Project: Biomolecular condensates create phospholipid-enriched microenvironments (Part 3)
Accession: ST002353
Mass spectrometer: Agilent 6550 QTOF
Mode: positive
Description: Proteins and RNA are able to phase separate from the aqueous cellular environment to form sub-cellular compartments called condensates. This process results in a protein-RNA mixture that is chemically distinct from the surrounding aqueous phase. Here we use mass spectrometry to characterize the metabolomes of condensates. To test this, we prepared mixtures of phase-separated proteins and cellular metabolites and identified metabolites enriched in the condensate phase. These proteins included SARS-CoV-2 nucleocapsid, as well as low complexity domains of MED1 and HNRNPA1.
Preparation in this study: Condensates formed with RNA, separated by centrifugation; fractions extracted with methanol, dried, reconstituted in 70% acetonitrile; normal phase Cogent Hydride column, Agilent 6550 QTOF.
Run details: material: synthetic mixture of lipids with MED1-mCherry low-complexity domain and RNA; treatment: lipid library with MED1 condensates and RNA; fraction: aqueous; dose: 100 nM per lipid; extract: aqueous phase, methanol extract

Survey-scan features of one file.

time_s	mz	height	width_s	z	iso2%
612	411.286	1.3e4	21	-	-
612	327.264	1.2e4	11	-	-
612	255.232	9.0e3	4	-	-
613	213.194	2.5e4	7	-	-
613	211.180	2.1e4	11	-	-
613	309.216	2.1e4	9	-	-
613	629.153	1.1e4	6	-	-
614	246.243	2.6e4	8	-	-
615	249.073	3.7e4	9	-	-
615	316.083	3.0e4	11	-	-
616	167.154	2.8e4	11	-	-
616	170.092	1.6e4	5	-	-
617	143.081	1.8e4	21	-	-
617	825.087	1.6e4	6	-	-
618	199.177	1.5e4	5	-	-
621	317.068	2.7e4	6	-	-
621	153.138	2.1e4	16	-	-
622	921.222	3.0e4	5	-	-
626	369.384	2.9e4	11	-	-
626	185.164	2.8e4	11	-	-
627	371.075	2.2e4	20	-	-
628	174.077	1.8e4	7	-	-
629	222.149	3.0e4	11	-	-
629	323.135	1.7e4	4	-	-
630	184.046	3.7e4	5	-	-
630	254.222	2.6e4	5	-	-
630	222.115	2.3e4	5	-	-
630	384.257	2.0e4	5	-	-
630	412.281	1.9e4	6	-	-
630	60.043	1.8e4	4	-	-
630	326.204	1.7e4	4	-	-
631	253.191	3.6e4	4	-	-
632	268.238	3.5e4	7	-	-
632	225.073	3.0e4	4	-	-
632	366.169	2.8e4	10	-	-
632	240.207	2.8e4	4	-	-
633	180.138	2.4e4	4	-	-
634	115.122	3.2e4	4	-	-
634	212.176	2.8e4	4	-	-
636	367.094	2.6e4	4	-	-
